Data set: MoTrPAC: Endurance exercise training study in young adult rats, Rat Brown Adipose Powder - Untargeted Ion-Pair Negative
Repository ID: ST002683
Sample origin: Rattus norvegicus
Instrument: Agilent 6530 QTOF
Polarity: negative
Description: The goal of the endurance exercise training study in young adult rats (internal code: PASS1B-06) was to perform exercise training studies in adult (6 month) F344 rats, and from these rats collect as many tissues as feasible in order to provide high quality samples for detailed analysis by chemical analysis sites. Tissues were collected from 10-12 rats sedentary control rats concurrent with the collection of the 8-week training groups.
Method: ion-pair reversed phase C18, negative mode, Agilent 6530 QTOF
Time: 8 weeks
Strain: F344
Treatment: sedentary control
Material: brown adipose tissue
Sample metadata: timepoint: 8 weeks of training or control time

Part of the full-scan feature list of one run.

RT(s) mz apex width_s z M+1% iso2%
741 276.993 2.1e3 12 - - -
743 210.150 4.1e3 8 - - -
743 408.056 4.0e3 5 - - -
743 311.123 2.3e3 6 - - -
745 115.921 3.4e3 32 - - -
745 905.746 3.1e3 48 - - -
745 499.189 2.9e3 6 - - -
748 414.261 8.5e3 6 1 24 -
748 1003.087 2.7e3 5 1 37 -
748 748.154 2.7e3 5 - - -
748 1009.106 2.4e3 7 - - -
748 918.110 2.4e3 6 1 23 -
748 839.149 2.2e3 5 - - -
749 850.166 5.7e3 7 1 37 16
749 924.127 3.5e3 7 - - -
749 1094.081 2.2e3 6 - - -
756 1160.678 2.4e3 34 - - -
757 1075.700 3.0e3 34 - - -
759 514.283 9.3e3 9 1 25 -
759 597.246 6.7e3 5 - - -
759 760.477 4.9e3 5 1 56 -
759 682.223 2.9e3 7 1 46 -
759 484.376 2.7e3 6 - - -
759 767.200 2.7e3 5 - - -
759 599.260 2.6e3 7 - - -
759 852.178 2.5e3 5 - - -
759 510.254 2.3e3 6 - - -
760 454.052 2.8e3 7 - - -
760 463.026 2.2e3 7 - - -
760 704.414 2.1e3 5 - - -
761 527.037 2.5e3 8 - - -
763 637.035 2.2e3 13 - - -
765 465.017 2.9e3 10 - - -
765 497.028 2.2e3 11 - - -
766 329.191 6.8e3 5 - - -
766 330.193 2.7e3 5 - - -
766 483.017 2.6e3 12 - - -
766 559.037 2.4e3 23 - - -
766 435.016 2.2e3 30 - - -
767 392.187 4.0e3 6 1 35 -
767 100.934 3.3e3 45 - - -
767 527.031 2.4e3 30 - - -
767 421.010 2.1e3 37 - - -
768 569.027 2.1e3 7 - - -
768 481.026 2.0e3 13 - - -
768 451.025 2.4e3 12 - - -
768 517.025 2.3e3 32 - - -
768 387.022 2.1e3 24 - - -
768 619.039 2.0e3 9 - - -
768 431.022 2.0e3 16 - - -
769 495.028 2.7e3 44 - - -
769 641.033 2.3e3 16 - - -
769 373.010 2.1e3 44 - - -
770 886.161 4.1e3 6 1 29 -
770 423.011 2.9e3 33 - - -
770 405.017 2.1e3 37 - - -
770 489.021 2.0e3 13 - - -
771 161.914 2.3e3 41 - - -
771 425.337 2.3e3 7 - - -
771 553.032 2.2e3 11 - - -
771 581.028 2.2e3 5 - - -
772 655.032 2.5e3 14 - - -
772 481.018 2.4e3 51 - - -
772 557.041 2.1e3 9 1 58 -
772 449.017 2.1e3 38 - - -
772 461.018 2.1e3 28 - - -
772 445.014 2.0e3 10 - - -
773 563.021 3.2e3 19 - - -
773 543.032 2.6e3 20 - - -
773 591.039 2.5e3 25 - - -
773 561.027 2.2e3 9 - - -
773 721.031 2.1e3 14 - - -
774 469.026 3.8e3 34 - - -
774 400.245 2.7e3 4 - - -
774 555.020 2.4e3 12 - - -
774 477.029 2.1e3 39 - - -
774 737.029 2.0e3 6 - - -
775 525.029 2.7e3 38 - - -
775 621.040 2.6e3 21 - - -
775 675.029 2.5e3 15 - - -
776 505.019 4.0e3 16 - - -
776 563.031 3.0e3 9 - - -
776 657.029 3.0e3 18 - - -
776 691.031 2.9e3 11 - - -
776 601.024 2.7e3 16 - - -
776 401.003 2.4e3 12 3 105 -
776 447.027 2.4e3 8 - - -
777 615.031 3.1e3 15 - - -
777 707.031 2.7e3 11 - - -
777 499.026 2.7e3 15 - - -
777 567.030 2.2e3 7 - - -
778 533.036 3.1e3 6 - - -
778 501.021 2.7e3 13 - - -
778 441.007 2.6e3 26 - - -
778 573.037 2.3e3 30 - - -
778 541.031 2.3e3 30 - - -
778 507.028 2.3e3 21 - - -
778 745.043 2.0e3 10 1 57 -
779 231.944 5.7e3 86 - - -
779 440.226 2.0e3 5 - - -
780 558.329 5.7e3 6 1 31 -
780 428.277 3.3e3 5 - - -
780 557.030 3.0e3 15 - - -
780 513.026 2.9e3 48 - - -
780 637.030 2.8e3 13 - - -
780 463.018 2.7e3 23 - - -
780 1023.116 2.2e3 9 - - -
781 465.019 2.6e3 22 - - -
782 535.029 2.5e3 16 - - -
782 429.012 2.3e3 22 - - -
783 497.022 3.0e3 24 - - -
783 437.021 2.9e3 37 - - -
783 343.261 2.8e3 6 - - -
783 467.016 2.7e3 30 - - -
784 545.029 3.4e3 35 - - -
784 809.046 2.3e3 17 - - -
784 445.006 2.3e3 14 - - -
785 401.338 3.5e3 5 1 35 -
785 571.041 2.5e3 16 - - -
785 453.010 2.2e3 41 - - -
786 385.271 4.1e3 7 - - -
786 523.020 3.7e3 22 - - -
786 143.108 3.6e3 5 - - -
786 391.006 2.5e3 28 - - -
786 451.013 2.2e3 18 - - -
786 642.048 2.2e3 7 - - -
787 251.096 6.2e3 5 - - -
787 511.017 3.0e3 76 - - -
787 495.020 2.5e3 19 - - -
788 493.023 2.6e3 31 - - -
788 479.017 2.4e3 46 - - -
788 564.024 2.1e3 35 - - -
789 605.031 3.9e3 6 1 43 -
789 543.027 3.4e3 16 - - -
789 509.022 3.1e3 43 - - -
789 498.289 2.6e3 5 - - -
789 845.048 2.5e3 14 - - -
789 622.036 2.0e3 19 - - -
789 447.011 2.0e3 13 - - -
790 378.154 5.8e3 5 - - -
790 375.179 3.8e3 5 - - -
790 527.220 3.5e3 5 - - -
790 473.008 3.3e3 36 - - -
790 575.034 3.2e3 29 - - -
790 485.017 2.8e3 31 - - -
790 863.045 2.3e3 22 - - -
790 560.037 2.1e3 28 - - -
791 637.040 4.1e3 23 - - -
791 527.018 3.3e3 22 - - -
791 591.032 3.3e3 17 - - -
791 499.018 3.0e3 53 - - -
791 827.042 2.9e3 19 - - -
791 539.029 2.9e3 5 - - -
791 855.046 2.5e3 18 1 59 -
791 580.038 2.2e3 12 - - -
791 640.046 2.1e3 11 - - -
791 620.031 2.0e3 9 - - -
792 647.037 4.9e3 19 - - -
792 551.030 4.3e3 28 - - -
792 759.037 4.1e3 17 - - -
792 655.039 4.0e3 24 - - -
792 600.028 2.5e3 38 - - -
792 431.012 2.1e3 19 - - -
793 447.254 4.0e3 5 - - -
793 455.015 3.3e3 50 - - -
793 535.020 3.2e3 34 - - -
793 694.032 2.3e3 8 - - -
793 441.008 2.3e3 13 - - -
793 463.015 2.3e3 11 - - -
793 449.014 2.2e3 7 - - -
793 899.050 2.1e3 35 - - -
793 419.002 2.0e3 22 - - -
794 595.028 4.6e3 54 1 61 -
794 585.031 3.3e3 34 - - -
794 515.022 3.1e3 23 - - -
794 525.018 3.0e3 8 - - -
794 514.016 2.0e3 15 - - -
795 641.035 4.9e3 48 - - -
795 591.026 4.1e3 23 - - -
795 505.015 4.1e3 35 - - -
795 514.027 2.6e3 32 - - -
795 851.046 2.4e3 17 - - -
795 588.027 2.4e3 38 - - -
795 879.052 2.2e3 20 - - -
795 706.038 2.1e3 9 - - -
795 714.034 2.1e3 8 - - -
796 607.033 4.0e3 21 1 58 -
796 557.022 3.5e3 24 1 44 -
796 869.059 3.3e3 54 - - -
796 807.051 3.2e3 5 - - -
796 445.009 2.1e3 28 - - -
796 875.051 2.0e3 26 - - -
797 533.024 3.9e3 20 - - -
797 853.053 2.8e3 13 1 51 -
797 859.055 2.8e3 23 - - -
797 586.025 2.1e3 15 - - -
797 556.014 2.0e3 9 - - -
798 597.027 5.2e3 22 - - -
798 577.026 4.1e3 66 - - -
798 573.025 4.0e3 24 - - -
798 529.022 3.7e3 15 - - -
798 487.020 3.7e3 51 - - -
798 547.027 3.6e3 34 - - -
798 495.013 3.0e3 30 - - -
798 465.010 2.8e3 19 - - -
798 626.032 2.8e3 12 - - -
798 507.020 2.6e3 10 - - -
798 914.192 2.0e3 8 - - -
799 583.029 5.6e3 31 - - -
799 699.034 5.0e3 46 - - -
799 537.020 4.6e3 53 - - -
799 785.047 4.5e3 46 1 43 -
799 561.028 3.8e3 37 1 54 106
799 543.019 3.8e3 33 1 43 -
799 841.050 3.5e3 52 - - -
799 863.059 3.0e3 36 - - -
799 634.033 2.8e3 47 - - -
799 503.016 2.7e3 45 - - -
799 849.047 2.6e3 24 - - -
799 650.026 2.4e3 5 - - -
799 441.003 2.2e3 14 - - -
799 740.040 2.2e3 11 - - -
799 772.048 2.0e3 15 - - -
800 569.025 5.7e3 42 1 43 -
800 643.031 5.0e3 46 - - -
800 653.036 4.3e3 43 - - -
800 635.035 4.1e3 32 - - -
800 515.016 4.0e3 23 1 41 -
800 559.025 4.0e3 53 - - -
800 539.017 3.2e3 31 - - -
800 766.056 2.7e3 14 - - -
800 702.045 2.4e3 19 - - -
800 861.049 2.3e3 23 - - -
800 437.003 2.1e3 8 - - -
800 576.036 2.1e3 40 - - -
801 613.026 4.6e3 61 - - -
801 531.022 3.5e3 50 1 55 -
801 491.011 3.0e3 55 - - -
801 477.016 2.8e3 40 - - -
801 489.008 2.7e3 27 - - -
801 471.010 2.5e3 42 - - -
801 730.057 2.4e3 15 - - -
801 604.036 2.2e3 28 - - -
801 449.007 2.1e3 11 - - -
802 609.032 4.6e3 46 1 53 -
802 599.022 4.4e3 40 - - -
802 621.033 4.4e3 34 - - -
802 819.049 3.9e3 44 - - -
802 698.034 3.1e3 6 - - -
802 280.159 3.0e3 89 - - -
802 646.033 3.0e3 21 - - -
802 738.044 2.4e3 24 - - -
802 566.027 2.2e3 21 - - -
803 627.030 5.2e3 51 - - -
803 673.036 5.1e3 45 - - -
803 567.019 4.7e3 48 1 44 -
803 575.024 3.9e3 26 - - -
803 535.013 3.5e3 30 - - -
803 825.051 3.3e3 47 - - -
803 501.015 3.0e3 28 - - -
803 507.010 2.7e3 27 - - -
803 493.014 2.5e3 31 - - -
803 624.038 2.5e3 29 - - -
803 877.059 2.4e3 51 - - -
803 481.011 2.2e3 23 - - -
803 897.052 2.2e3 30 - - -
803 459.008 2.1e3 29 - - -
804 665.041 5.7e3 10 - - -
804 759.042 5.0e3 37 1 49 -
804 551.022 4.3e3 17 1 46 87
804 547.018 4.2e3 25 - - -
804 767.046 4.1e3 53 - - -
804 517.018 3.6e3 50 - - -
804 831.054 3.5e3 43 1 53 96
804 513.015 3.5e3 14 - - -
804 485.011 3.0e3 26 - - -
804 596.035 2.6e3 8 - - -
804 550.016 2.6e3 34 - - -
804 684.044 2.6e3 23 - - -
804 463.007 2.5e3 28 - - -
804 578.034 2.2e3 45 - - -
804 881.057 2.2e3 49 - - -
804 594.031 2.2e3 16 - - -
805 663.029 5.8e3 50 1 50 98
805 691.039 5.5e3 45 - - -
805 677.033 5.4e3 58 - - -
805 615.030 5.1e3 39 1 51 -
805 647.033 4.9e3 43 1 58 -
805 629.031 4.8e3 51 - - -
805 659.033 4.6e3 62 - - -
805 607.028 4.2e3 20 - - -
805 667.032 4.0e3 44 1 69 -
805 849.060 3.1e3 26 1 56 101
805 835.056 3.0e3 30 - - -
805 620.032 2.5e3 15 - - -
805 893.051 2.2e3 28 - - -
805 618.028 2.2e3 32 - - -
805 883.059 2.2e3 37 - - -
806 601.026 6.0e3 49 1 39 60
806 679.037 5.5e3 34 1 44 -
806 631.026 5.4e3 51 - - -
806 671.036 4.6e3 49 - - -
806 737.041 4.6e3 50 - - -
806 458.240 4.5e3 5 - - -
806 763.039 4.5e3 48 - - -
806 781.047 4.3e3 37 - - -
806 775.040 4.1e3 28 - - -
806 799.049 3.8e3 49 - - -
806 795.045 3.7e3 53 - - -
806 811.050 3.7e3 41 - - -
806 801.049 3.7e3 50 - - -
806 589.032 3.6e3 37 - - -
806 449.150 3.3e3 4 - - -
806 521.012 3.0e3 28 - - -
806 827.052 3.0e3 38 - - -
806 640.037 2.9e3 33 - - -
806 626.033 2.9e3 14 - - -
806 644.037 2.8e3 52 - - -
806 865.061 2.8e3 25 - - -
806 487.008 2.6e3 14 - - -
806 873.060 2.5e3 34 - - -
806 893.064 2.3e3 26 - - -
806 467.010 2.0e3 31 - - -
806 529.064 2.0e3 4 - - -
806 528.065 2.0e3 7 - - -
807 684.239 8.7e3 5 1 27 -
807 769.217 6.8e3 5 1 35 -
807 587.021 6.1e3 41 - - -
807 633.032 5.9e3 46 - - -
807 854.194 5.7e3 5 1 39 -
807 657.036 5.0e3 46 - - -
807 705.037 5.0e3 56 - - -
807 791.045 4.9e3 43 - - -
807 581.025 4.7e3 46 - - -
807 751.045 4.7e3 33 - - -
807 769.044 4.6e3 41 1 48 106
807 777.042 4.5e3 47 - - -
807 735.044 4.4e3 46 - - -
807 565.024 4.3e3 34 - - -
807 783.052 4.3e3 49 - - -
807 593.028 4.2e3 53 - - -
807 573.014 4.1e3 25 1 48 -
807 805.044 4.1e3 34 - - -
807 939.171 4.1e3 5 - - -
807 809.047 3.8e3 45 - - -
807 1024.148 3.7e3 5 - - -
807 519.014 3.6e3 28 - - -
807 892.211 3.5e3 6 1 67 -
807 656.048 3.2e3 46 - - -
807 652.037 3.0e3 34 - - -
807 1109.127 3.0e3 5 - - -
807 598.032 2.9e3 45 - - -
807 853.048 2.8e3 53 - - -
807 855.057 2.8e3 37 - - -
807 742.047 2.8e3 51 - - -
807 857.061 2.8e3 8 - - -
807 1194.104 2.6e3 4 - - -
807 457.006 2.6e3 35 - - -
807 700.034 2.5e3 14 - - -
807 891.068 2.2e3 18 - - -
808 715.039 6.1e3 26 1 48 76
808 669.029 5.6e3 49 - - -
808 623.031 5.3e3 34 - - -
808 637.022 5.2e3 46 - - -
808 675.035 5.1e3 49 1 57 -
808 611.031 5.0e3 52 - - -
808 555.016 4.7e3 44 3 86 -
808 761.044 4.6e3 39 - - -
808 755.043 4.6e3 49 1 63 98
808 731.036 4.5e3 53 - - -
808 805.054 4.4e3 28 - - -
808 703.040 4.4e3 48 - - -
808 803.047 4.4e3 47 - - -
808 549.020 4.1e3 38 - - -
808 793.052 4.0e3 30 - - -
808 571.022 3.9e3 24 - - -
808 817.052 3.9e3 52 - - -
808 813.055 3.6e3 28 - - -
808 815.059 3.6e3 22 - - -
808 545.019 3.5e3 21 - - -
808 561.018 3.4e3 25 - - -
808 646.035 3.0e3 9 - - -
808 642.040 3.0e3 38 - - -
808 628.033 3.0e3 51 - - -
808 475.011 2.5e3 16 - - -
808 525.023 2.4e3 15 - - -
808 469.013 2.1e3 5 - - -
808 582.018 2.1e3 7 - - -
809 316.921 8.7e3 59 - - -
809 733.039 6.7e3 36 - - -
809 727.034 6.3e3 57 1 48 77
809 683.034 5.7e3 42 1 56 72
809 695.033 5.6e3 50 1 62 -
809 661.034 5.3e3 49 - - -
809 745.037 5.0e3 45 - - -
809 649.029 4.9e3 53 1 59 -
809 725.037 4.8e3 33 - - -
809 605.019 4.8e3 36 - - -
809 625.033 4.4e3 38 - - -
809 617.027 4.3e3 32 - - -
